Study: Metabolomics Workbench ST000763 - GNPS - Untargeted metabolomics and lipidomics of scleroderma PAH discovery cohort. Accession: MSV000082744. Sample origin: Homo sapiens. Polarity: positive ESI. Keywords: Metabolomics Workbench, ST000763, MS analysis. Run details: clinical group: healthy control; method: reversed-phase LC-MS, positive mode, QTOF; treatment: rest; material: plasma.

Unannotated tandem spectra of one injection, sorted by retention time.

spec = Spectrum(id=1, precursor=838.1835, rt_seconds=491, ms2=[(654.615, 594), (655.616, 256), (778.606, 999), (779.608, 564), (838.177, 327)])

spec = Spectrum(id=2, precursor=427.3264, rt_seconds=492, ms2=[(88.112, 9), (100.112, 11), (136.932, 14), (162.946, 113), (184.073, 10), (185.116, 30), (222.018, 31), (264.269, 68), (286.694, 9), (295.202, 13), (308.220, 9), (406.327, 22), (418.320, 202), (427.326, 999)])

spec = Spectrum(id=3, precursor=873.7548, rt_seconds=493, ms2=[(184.073, 138), (786.599, 37), (815.696, 999), (873.743, 259)])

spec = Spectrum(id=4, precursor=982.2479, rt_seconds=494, ms2=[(223.065, 10), (267.001, 16), (281.049, 35), (297.087, 12), (341.016, 39), (355.069, 129), (371.100, 147), (429.088, 68), (445.119, 112), (503.113, 8), (519.135, 28), (837.685, 9), (900.675, 24), (982.253, 999)])

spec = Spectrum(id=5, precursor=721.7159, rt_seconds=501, ms2=[(59.061, 33), (88.114, 146), (184.069, 34), (262.255, 27), (264.269, 141), (404.319, 20), (451.215, 95), (580.536, 309), (586.587, 72), (604.603, 683), (616.595, 74), (616.619, 47), (622.609, 258), (721.713, 999)])

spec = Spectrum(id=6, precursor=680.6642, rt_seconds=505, ms2=[(59.063, 134), (264.269, 12), (381.301, 24), (409.328, 11), (495.259, 18), (551.322, 18), (575.505, 16), (581.606, 14), (604.604, 35), (607.387, 35), (622.609, 10), (662.641, 16), (663.452, 104), (680.664, 999)])

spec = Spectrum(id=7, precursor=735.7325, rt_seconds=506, ms2=[(88.114, 303), (264.268, 40), (282.280, 6), (612.607, 21), (630.616, 237), (648.626, 109), (735.732, 999)])

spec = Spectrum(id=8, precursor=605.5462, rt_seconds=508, ms2=[(224.234, 44), (236.237, 376), (237.241, 275), (254.247, 76), (255.251, 49), (264.269, 159), (265.270, 184), (279.117, 61), (283.282, 29), (335.176, 29), (369.396, 41), (575.590, 32), (587.591, 174), (605.549, 999)])

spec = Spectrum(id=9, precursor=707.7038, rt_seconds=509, ms2=[(59.063, 999), (102.128, 225), (184.079, 129), (409.321, 320), (435.352, 172), (436.345, 361), (574.484, 319), (592.573, 185), (608.613, 250), (630.546, 318), (630.619, 220), (631.618, 334), (647.409, 129), (648.643, 226)])

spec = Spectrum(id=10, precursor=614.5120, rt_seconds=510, ms2=[(100.113, 227), (281.016, 101), (309.032, 83), (313.269, 85), (341.299, 93), (429.227, 52), (549.319, 41), (563.349, 71), (563.363, 38), (579.356, 64), (579.383, 128), (579.531, 427), (597.375, 63), (614.512, 999)])

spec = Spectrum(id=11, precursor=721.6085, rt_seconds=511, ms2=[(59.063, 148), (74.099, 162), (88.113, 241), (89.117, 85), (236.240, 115), (262.251, 208), (451.218, 464), (580.534, 811), (604.602, 455), (612.603, 91), (622.608, 136), (630.616, 999), (634.633, 110), (648.629, 363)])

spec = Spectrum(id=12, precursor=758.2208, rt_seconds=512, ms2=[(147.065, 15), (184.073, 26), (207.032, 13), (221.084, 35), (281.051, 155), (295.103, 9), (326.965, 12), (341.017, 67), (355.069, 52), (415.035, 53), (429.089, 90), (503.106, 130), (741.189, 7), (758.219, 999)])

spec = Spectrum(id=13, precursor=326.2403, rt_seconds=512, ms2=[(59.052, 79), (88.113, 999), (89.116, 69), (127.087, 73), (154.101, 71), (197.123, 67), (197.141, 81), (239.149, 71), (241.198, 125), (266.149, 56), (267.186, 66), (284.201, 116), (309.229, 400), (309.267, 138)])

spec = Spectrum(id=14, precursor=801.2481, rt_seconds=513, ms2=[(59.064, 80), (184.072, 158), (219.174, 121), (394.284, 9), (531.170, 11), (579.536, 14), (659.396, 9), (660.643, 59), (739.416, 10), (741.190, 10), (766.629, 13), (783.181, 30), (784.511, 17), (801.248, 999)])

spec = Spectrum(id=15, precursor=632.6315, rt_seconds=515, ms2=[(262.253, 6), (263.257, 9), (266.284, 110), (268.301, 12), (284.292, 18), (349.351, 6), (366.374, 9), (614.620, 178), (632.631, 999)])

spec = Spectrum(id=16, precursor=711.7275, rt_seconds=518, ms2=[(74.100, 25), (88.113, 194), (264.268, 28), (343.245, 21), (606.614, 37), (619.624, 24), (620.633, 40), (624.629, 166), (638.623, 35), (648.639, 79), (658.613, 115), (666.644, 37), (709.487, 26), (711.726, 999)])

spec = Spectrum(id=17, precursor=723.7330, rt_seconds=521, ms2=[(88.113, 250), (250.253, 11), (264.268, 20), (369.356, 18), (370.353, 26), (588.613, 11), (600.607, 11), (606.613, 13), (608.568, 19), (618.615, 161), (624.628, 73), (636.626, 80), (663.444, 15), (723.730, 999)])

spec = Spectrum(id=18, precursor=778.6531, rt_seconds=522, ms2=[(100.111, 24), (193.016, 19), (221.046, 98), (237.042, 15), (461.292, 27), (473.329, 161), (489.322, 17), (713.571, 23), (725.609, 51), (731.597, 21), (743.620, 511), (760.743, 15), (761.625, 64), (778.658, 999)])

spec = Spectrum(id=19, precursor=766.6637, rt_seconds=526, ms2=[(88.114, 119), (102.128, 82), (184.072, 48), (308.295, 26), (579.523, 25), (581.542, 165), (625.516, 56), (649.630, 51), (660.619, 23), (684.616, 27), (706.513, 36), (707.484, 28), (707.522, 36), (766.668, 999)])

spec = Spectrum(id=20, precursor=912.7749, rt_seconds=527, ms2=[(595.470, 29), (597.484, 147), (599.502, 67), (859.713, 26), (877.726, 999)])

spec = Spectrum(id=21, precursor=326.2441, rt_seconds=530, ms2=[(84.085, 55), (88.113, 999), (89.118, 61), (117.097, 44), (141.031, 39), (175.137, 65), (181.016, 39), (208.168, 47), (239.150, 83), (266.159, 40), (309.218, 65), (309.233, 43), (309.244, 43), (326.245, 623)])

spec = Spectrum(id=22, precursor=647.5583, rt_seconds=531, ms2=[(332.323, 40), (360.350, 32), (612.594, 367), (630.579, 25), (647.552, 999)])

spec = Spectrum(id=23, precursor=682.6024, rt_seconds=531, ms2=[(161.130, 29), (311.280, 22), (367.335, 77), (383.313, 95), (385.345, 523), (409.328, 152), (495.434, 28), (523.473, 69), (577.517, 157), (646.630, 32), (664.661, 160), (665.458, 86), (672.622, 96), (682.607, 999)])

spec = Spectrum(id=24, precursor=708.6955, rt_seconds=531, ms2=[(59.063, 204), (264.267, 17), (409.331, 43), (411.349, 46), (435.345, 64), (575.500, 75), (603.535, 22), (609.636, 17), (614.618, 7), (632.635, 62), (650.638, 15), (706.443, 7), (708.692, 999)])

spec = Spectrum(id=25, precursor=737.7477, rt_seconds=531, ms2=[(88.114, 604), (264.268, 103), (282.279, 12), (614.624, 43), (632.632, 525), (650.642, 213), (737.744, 999)])

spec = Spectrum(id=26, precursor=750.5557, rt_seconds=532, ms2=[(88.113, 20), (264.269, 143), (265.271, 85), (615.623, 94), (632.631, 186), (633.634, 999), (650.640, 60), (651.644, 323), (750.557, 338)])

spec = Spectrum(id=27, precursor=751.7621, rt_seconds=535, ms2=[(88.113, 44), (102.128, 322), (264.267, 38), (265.271, 25), (616.631, 14), (632.632, 74), (633.636, 71), (634.635, 210), (650.641, 31), (651.646, 24), (652.649, 87), (710.381, 145), (716.590, 10), (751.761, 999)])

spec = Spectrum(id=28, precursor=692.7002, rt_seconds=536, ms2=[(59.063, 83), (88.112, 20), (307.263, 59), (339.290, 70), (368.387, 33), (393.336, 57), (577.514, 44), (647.451, 32), (657.578, 143), (657.642, 29), (674.642, 178), (675.589, 29), (675.669, 22), (692.702, 999)])

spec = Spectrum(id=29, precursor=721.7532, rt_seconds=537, ms2=[(88.113, 290), (266.285, 10), (337.275, 7), (397.274, 22), (422.367, 7), (424.383, 8), (451.218, 20), (580.537, 36), (616.638, 26), (634.648, 157), (658.652, 11), (686.615, 36), (704.617, 9), (721.752, 999)])

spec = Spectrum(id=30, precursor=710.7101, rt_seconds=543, ms2=[(59.063, 82), (88.113, 90), (264.268, 39), (265.271, 48), (292.294, 31), (369.352, 43), (623.657, 30), (647.649, 434), (665.663, 73), (674.694, 39), (675.625, 47), (686.632, 32), (692.626, 43), (710.713, 999)])
